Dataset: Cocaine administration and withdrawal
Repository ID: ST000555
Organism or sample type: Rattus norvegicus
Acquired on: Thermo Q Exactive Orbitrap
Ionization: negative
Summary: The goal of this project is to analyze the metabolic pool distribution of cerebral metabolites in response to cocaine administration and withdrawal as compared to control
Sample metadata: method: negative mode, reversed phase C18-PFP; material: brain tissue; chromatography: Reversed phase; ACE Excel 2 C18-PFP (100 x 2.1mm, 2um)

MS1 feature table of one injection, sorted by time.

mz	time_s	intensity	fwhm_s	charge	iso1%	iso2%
888.0	308	5.7e3	3	-	-	-
337.1	308	2.9e4	2	1	26	-
498.4	308	2.5e4	2	-	-	-
229.1	308	2.1e4	3	-	-	-
288.1	308	1.9e4	2	-	-	-
233.2	308	1.4e4	2	-	-	-
417.3	308	1.4e4	2	-	-	-
996.8	308	7.5e3	3	-	-	-
525.4	308	7.3e3	5	-	-	-
973.8	308	6.9e3	3	-	-	-
632.4	308	6.2e3	8	-	-	-
723.2	308	6.1e3	9	-	-	-
739.8	308	5.9e3	3	-	-	-
679.3	308	3.4e4	3	1	38	-
740.7	308	1.8e4	3	-	-	-
493.2	308	1.5e4	3	-	-	-
862.3	308	1.2e4	5	1	49	-
784.6	308	1.1e4	4	1	77	-
973.3	308	1.1e4	4	-	-	-
400.5	308	1.1e4	5	-	-	-
742.9	308	1.1e4	2	-	-	-
776.8	308	7.9e3	4	-	-	-
995.3	308	7.4e3	3	-	-	-
563.3	308	6.9e3	3	-	-	-
755.2	308	6.3e3	7	-	-	-
720.8	308	6.1e3	2	-	-	-
492.5	308	5.8e3	4	-	-	-
304.3	309	3.9e4	2	-	-	-
448.4	309	2.9e4	2	-	-	-
449.3	309	1.4e4	2	-	-	-
815.7	309	7.2e3	2	-	-	-
999.3	309	7.2e3	6	-	-	-
236.2	309	7.1e3	2	-	-	-
744.3	309	6.9e3	2	-	-	-
742.1	309	6.8e3	3	-	-	-
672.3	309	6.5e3	8	-	-	-
713.4	309	6.3e3	3	-	-	-
777.4	309	5.8e3	7	-	-	-
427.2	309	5.8e3	3	-	-	-
319.3	309	4.1e4	5	-	-	-
457.4	309	3.1e4	2	-	-	-
305.3	309	1.8e4	3	1	35	-
949.2	309	1.1e4	5	-	-	-
653.2	309	8.3e3	3	-	-	-
811.8	309	7.8e3	6	-	-	-
865.2	309	6.5e3	6	-	-	-
476.5	309	5.9e3	2	-	-	-
392.4	310	3.1e4	4	-	-	-
470.5	310	2.4e4	2	-	-	-
402.3	310	2.1e4	4	-	-	-
475.1	310	1.8e4	4	-	-	-
320.3	310	1.8e4	2	-	-	-
513.3	310	1.4e4	3	-	-	-
803.9	310	1.0e4	3	-	-	-
460.4	310	9.9e3	4	-	-	-
469.3	310	9.3e3	2	-	-	-
990.2	310	9.3e3	2	-	-	-
459.3	310	9.2e3	2	-	-	-
623.4	310	9.2e3	4	-	-	-
506.2	310	8.6e3	2	-	-	-
673.4	310	8.1e3	2	-	-	-
387.3	310	7.7e3	2	-	-	-
925.8	310	6.4e3	3	-	-	-
314.3	310	6.2e3	13	-	-	-
984.2	310	6.0e3	7	-	-	-
970.6	310	5.9e3	4	-	-	-
741.2	310	1.5e4	4	-	-	-
429.0	310	1.5e4	2	-	-	-
512.9	310	1.5e4	3	-	-	-
496.4	310	1.4e4	3	-	-	-
581.0	310	1.4e4	2	-	-	-
531.0	310	1.3e4	2	-	-	-
965.3	310	1.2e4	4	-	-	-
565.5	310	9.5e3	6	-	-	-
499.5	310	9.5e3	4	-	-	-
540.9	310	9.3e3	2	-	-	-
284.3	310	9.1e3	4	-	-	-
203.1	310	8.7e3	2	-	-	-
912.2	310	7.7e3	4	-	-	-
773.3	310	7.3e3	3	-	-	-
423.3	310	6.9e3	4	-	-	-
760.0	310	6.7e3	3	-	-	-
380.2	310	6.6e3	3	-	-	-
988.9	310	6.2e3	3	-	-	-
848.4	310	5.8e3	4	-	-	-
766.3	310	2.5e4	2	1	34	-
270.2	310	2.4e4	2	-	-	-
979.5	310	2.1e4	2	-	-	-
362.6	310	1.9e4	2	-	-	-
245.1	310	1.4e4	3	-	-	-
511.2	310	1.1e4	4	-	-	-
810.6	310	9.6e3	4	-	-	-
655.4	310	8.6e3	3	-	-	-
686.5	310	8.4e3	3	-	-	-
647.3	310	7.7e3	3	-	-	-
961.3	310	7.6e3	3	-	-	-
837.9	310	7.3e3	4	-	-	-
790.9	310	7.3e3	7	-	-	-
411.3	310	6.9e3	5	-	-	-
748.8	310	6.7e3	2	-	-	-
